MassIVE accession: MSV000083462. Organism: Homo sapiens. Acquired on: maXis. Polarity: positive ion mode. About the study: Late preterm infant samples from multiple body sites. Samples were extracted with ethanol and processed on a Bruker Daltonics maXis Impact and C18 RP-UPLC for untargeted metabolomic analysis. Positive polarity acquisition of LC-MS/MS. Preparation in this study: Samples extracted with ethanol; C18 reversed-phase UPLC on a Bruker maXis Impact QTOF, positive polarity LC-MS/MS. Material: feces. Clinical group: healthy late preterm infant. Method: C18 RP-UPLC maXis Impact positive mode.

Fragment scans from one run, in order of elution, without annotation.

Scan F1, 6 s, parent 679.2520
(337.104;51)
(338.107;12)
(365.135;100)
(366.139;26)

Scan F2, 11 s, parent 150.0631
(77.040;19)
(95.049;28)
(96.052;4)
(105.035;100)
(106.040;9)

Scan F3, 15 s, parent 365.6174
(138.055;16)
(144.064;5)
(184.094;14)
(185.041;12)
(187.056;15)
(203.052;100)
(204.055;6)
(245.053;6)
(305.084;11)
(347.093;13)

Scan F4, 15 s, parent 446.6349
(158.996;42)
(170.996;46)
(177.007;84)
(189.008;100)
(203.052;42)
(207.018;45)
(219.018;97)
(249.028;36)
(264.072;40)
(265.025;43)

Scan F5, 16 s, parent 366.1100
(138.056;25)
(168.065;9)
(185.040;13)
(187.057;14)
(189.072;14)
(200.045;16)
(203.052;100)
(204.054;11)
(347.097;18)
(366.109;100)

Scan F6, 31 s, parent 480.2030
(120.081;78)
(121.084;12)
(131.049;7)
(149.059;9)
(166.086;100)
(167.093;6)
(337.108;20)

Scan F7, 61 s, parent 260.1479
(118.049;16)
(125.097;10)
(127.053;11)
(144.064;18)
(162.082;11)
(171.087;100)
(180.093;38)
(199.065;21)
(217.076;49)
(235.083;9)

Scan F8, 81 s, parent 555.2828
(150.092;12)
(182.119;17)
(210.116;12)
(216.126;10)
(307.170;9)
(309.185;100)
(310.187;19)
(339.194;24)
(357.205;27)
(375.217;18)

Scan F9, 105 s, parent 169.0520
(69.001;8)
(84.961;6)
(111.010;100)
(126.034;31)
(141.058;35)

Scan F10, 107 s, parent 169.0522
(68.999;15)
(84.960;7)
(111.010;100)
(112.013;7)
(124.017;5)
(126.033;35)
(127.035;4)
(141.057;27)

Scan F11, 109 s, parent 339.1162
(105.036;20)
(163.078;7)
(337.110;100)

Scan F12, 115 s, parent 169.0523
(68.999;8)
(84.961;10)
(111.010;100)
(124.014;5)
(126.034;23)
(141.057;37)

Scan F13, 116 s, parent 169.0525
(69.000;18)
(81.036;6)
(84.963;8)
(111.009;100)
(111.045;6)
(126.034;32)
(141.056;22)
(142.060;5)

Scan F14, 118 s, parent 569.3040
(86.099;10)
(196.136;39)
(230.145;19)
(245.189;20)
(323.202;100)
(324.205;24)
(337.111;16)
(353.213;24)
(371.223;36)
(389.235;27)

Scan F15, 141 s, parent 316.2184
(102.094;16)
(105.036;37)
(123.118;5)
(149.063;100)
(150.067;12)

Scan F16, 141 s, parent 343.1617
(105.036;94)
(106.040;7)
(125.063;9)
(149.080;4)
(153.058;30)
(154.067;15)
(163.079;100)
(164.079;5)
(185.085;38)

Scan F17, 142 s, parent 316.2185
(102.094;26)
(105.036;37)
(123.119;9)
(149.063;100)
(150.065;10)
(316.219;5)

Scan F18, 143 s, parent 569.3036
(164.110;12)
(196.138;23)
(230.144;9)
(245.191;14)
(323.204;100)
(324.207;18)
(353.214;18)
(371.225;24)
(389.237;16)
(533.282;9)

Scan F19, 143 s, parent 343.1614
(95.055;5)
(105.036;92)
(106.038;6)
(125.063;8)
(148.079;5)
(153.057;23)
(154.065;10)
(163.079;100)
(164.082;12)
(185.084;34)

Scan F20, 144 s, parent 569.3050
(164.112;14)
(196.137;29)
(210.117;7)
(230.142;10)
(245.191;15)
(323.204;100)
(324.207;22)
(353.215;23)
(371.226;25)
(389.238;17)

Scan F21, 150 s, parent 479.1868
(167.074;35)
(185.085;100)
(194.062;55)
(197.086;67)
(209.085;88)
(227.098;60)
(251.098;24)
(251.131;32)
(263.098;33)
(281.109;28)

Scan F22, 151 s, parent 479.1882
(153.058;29)
(167.073;42)
(178.067;30)
(185.086;100)
(194.062;75)
(197.086;82)
(209.086;98)
(227.097;55)
(263.098;27)
(281.108;31)

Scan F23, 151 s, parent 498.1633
(153.059;18)
(154.065;8)
(170.062;9)
(185.085;100)
(186.088;8)
(194.062;7)
(197.085;6)
(209.085;10)
(227.098;10)
(281.112;5)

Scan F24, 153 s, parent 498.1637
(133.052;5)
(153.060;22)
(154.063;6)
(185.085;100)
(186.089;8)
(197.085;8)
(209.086;8)
(263.098;5)
(337.110;10)
(403.100;5)

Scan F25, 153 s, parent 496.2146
(97.032;6)
(153.058;23)
(154.064;7)
(185.086;100)
(186.088;11)
(194.062;7)
(209.084;13)
(227.095;9)
(281.105;7)
(337.111;12)

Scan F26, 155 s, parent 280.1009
(92.052;33)
(108.047;57)
(122.075;8)
(124.090;100)
(125.093;8)
(156.015;49)
(186.038;13)
(204.049;63)
(205.051;6)
(213.119;18)

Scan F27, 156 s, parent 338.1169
(98.100;50)
(122.032;35)
(128.108;28)
(183.082;26)
(218.090;97)
(229.079;32)
(338.119;100)

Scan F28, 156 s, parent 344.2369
(89.063;100)
(105.037;64)
(106.038;6)
(107.074;8)
(133.090;85)
(163.079;54)
(164.082;7)
(177.117;25)
(327.213;15)
(328.217;6)

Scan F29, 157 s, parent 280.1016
(92.052;36)
(108.048;59)
(122.075;8)
(124.090;100)
(125.093;8)
(156.016;48)
(186.039;13)
(204.049;61)
(205.052;6)
(213.119;19)

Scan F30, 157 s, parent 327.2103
(89.063;100)
(107.073;8)
(116.075;13)
(133.090;76)
(134.092;7)
(177.117;14)
(183.117;16)
(215.030;5)
(307.164;7)
(325.190;6)

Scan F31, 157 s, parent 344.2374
(89.063;100)
(105.037;72)
(106.040;8)
(133.090;57)
(134.094;7)
(163.080;61)
(164.082;5)
(177.115;24)
(327.210;11)

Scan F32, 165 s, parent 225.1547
(95.089;6)
(96.072;27)
(97.079;6)
(109.078;10)
(111.095;6)
(125.110;9)
(179.124;8)
(179.159;41)
(207.154;100)
(208.157;9)

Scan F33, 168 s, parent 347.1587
(105.035;11)
(211.081;100)
(212.084;15)
(225.099;10)
(226.095;8)
(233.102;8)
(251.114;17)
(253.093;11)
(257.101;10)
(287.113;12)

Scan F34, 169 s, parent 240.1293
(111.035;13)
(126.059;100)
(240.129;32)

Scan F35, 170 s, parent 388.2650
(89.063;100)
(90.066;6)
(107.074;5)
(133.090;88)
(134.093;5)
(177.117;29)
(371.239;15)

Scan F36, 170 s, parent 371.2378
(84.964;5)
(89.062;100)
(90.065;8)
(99.048;7)
(133.090;59)
(134.092;5)
(149.063;7)
(177.118;15)
(187.033;5)
(205.043;4)

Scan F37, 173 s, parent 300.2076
(99.049;22)
(102.095;31)
(123.046;26)
(123.120;28)
(139.127;100)
(143.098;25)
(145.054;45)
(159.071;36)
(202.113;65)
(216.130;45)

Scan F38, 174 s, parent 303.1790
(98.099;7)
(119.053;9)
(123.047;32)
(139.127;100)
(140.129;11)
(144.106;80)
(147.048;12)
(151.043;13)
(165.058;9)
(303.178;25)

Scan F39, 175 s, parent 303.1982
(88.044;6)
(98.099;13)
(123.048;17)
(139.127;41)
(144.106;100)
(145.109;7)
(147.048;11)
(151.043;19)
(165.060;5)
(215.031;5)

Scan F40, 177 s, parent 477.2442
(164.112;3)
(188.076;3)
(205.102;3)
(212.130;2)
(230.145;12)
(331.140;1)
(396.203;8)
(444.227;4)
(462.237;2)
(477.245;100)

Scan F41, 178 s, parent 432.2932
(87.047;4)
(89.063;81)
(90.067;5)
(133.090;100)
(134.093;7)
(177.117;30)
(221.145;6)
(415.266;17)

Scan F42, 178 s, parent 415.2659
(87.046;4)
(89.063;100)
(90.065;6)
(133.090;96)
(134.094;5)
(177.118;24)
(202.113;8)
(231.057;4)

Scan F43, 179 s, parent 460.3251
(89.063;37)
(133.089;100)
(177.118;47)
(221.143;8)
(231.061;15)
(247.095;12)
(249.072;20)
(415.265;39)
(458.202;10)
(460.324;20)

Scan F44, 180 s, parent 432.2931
(89.063;100)
(133.090;86)
(134.093;6)
(177.118;31)
(249.071;4)
(415.264;12)

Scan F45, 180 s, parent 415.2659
(89.063;100)
(99.047;22)
(105.038;9)
(133.089;71)
(134.094;10)
(149.063;11)
(177.116;14)
(209.123;9)
(239.131;8)
(249.070;11)

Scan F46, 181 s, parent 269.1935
(151.127;13)
(152.135;26)
(153.142;25)
(165.145;23)
(179.123;29)
(181.139;100)
(205.140;9)
(223.151;8)
(251.183;18)
(269.194;8)

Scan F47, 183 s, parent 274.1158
(79.057;21)
(103.057;72)
(104.059;6)
(105.038;6)
(107.053;41)
(108.057;6)
(126.059;100)
(127.062;9)
(131.054;33)
(274.116;31)

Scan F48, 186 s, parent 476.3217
(87.048;6)
(89.063;82)
(120.084;6)
(133.090;100)
(134.094;9)
(177.118;38)
(221.144;5)
(264.130;6)
(391.177;7)
(459.295;17)

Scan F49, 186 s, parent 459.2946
(89.063;96)
(90.067;4)
(133.090;100)
(134.093;7)
(149.064;4)
(177.117;22)

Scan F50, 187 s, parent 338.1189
(86.101;14)
(105.040;15)
(116.074;14)
(144.107;100)
(167.073;10)
(197.133;14)
(215.065;11)
(253.163;13)
(323.205;10)
(338.118;44)

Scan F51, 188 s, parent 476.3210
(89.063;91)
(131.072;9)
(133.090;100)
(134.092;10)
(177.117;36)
(233.086;10)
(264.132;9)
(267.165;17)
(391.174;11)
(459.295;7)

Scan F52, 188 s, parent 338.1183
(98.102;7)
(144.106;100)
(145.107;8)
(181.057;8)
(191.085;6)
(253.159;6)
(277.200;9)
(323.205;11)
(336.194;7)
(338.122;36)

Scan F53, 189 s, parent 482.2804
(175.081;12)
(187.081;14)
(193.091;7)
(205.092;52)
(207.108;27)
(219.110;14)
(225.098;9)
(267.165;17)
(303.132;10)
(482.281;100)

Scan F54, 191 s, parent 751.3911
(126.058;23)
(138.058;100)
(168.071;79)
(186.082;37)
(204.093;91)
(312.202;17)
(366.151;58)
(426.248;12)
(545.310;83)
(546.315;23)

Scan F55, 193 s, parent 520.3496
(87.047;7)
(89.063;67)
(133.090;100)
(134.094;7)
(177.118;40)
(178.120;5)
(221.145;7)
(503.323;18)
(504.324;6)

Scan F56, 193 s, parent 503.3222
(87.047;7)
(89.063;100)
(90.067;6)
(133.090;99)
(134.094;6)
(177.118;27)

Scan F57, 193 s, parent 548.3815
(89.063;17)
(133.090;61)
(134.093;6)
(177.118;21)
(221.144;6)
(233.085;14)
(337.115;100)
(338.118;23)
(503.323;18)
(548.383;21)

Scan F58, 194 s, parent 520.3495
(87.048;8)
(89.063;96)
(131.075;7)
(133.091;100)
(177.119;30)
(221.147;7)
(267.165;20)
(274.115;10)
(337.115;16)
(503.323;11)

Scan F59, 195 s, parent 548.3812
(89.064;9)
(136.079;5)
(233.090;11)
(249.120;21)
(293.145;6)
(295.164;11)
(297.172;11)
(311.209;7)
(337.114;100)
(338.119;22)

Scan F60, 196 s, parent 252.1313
(91.058;11)
(119.053;15)
(136.080;100)
(137.083;6)
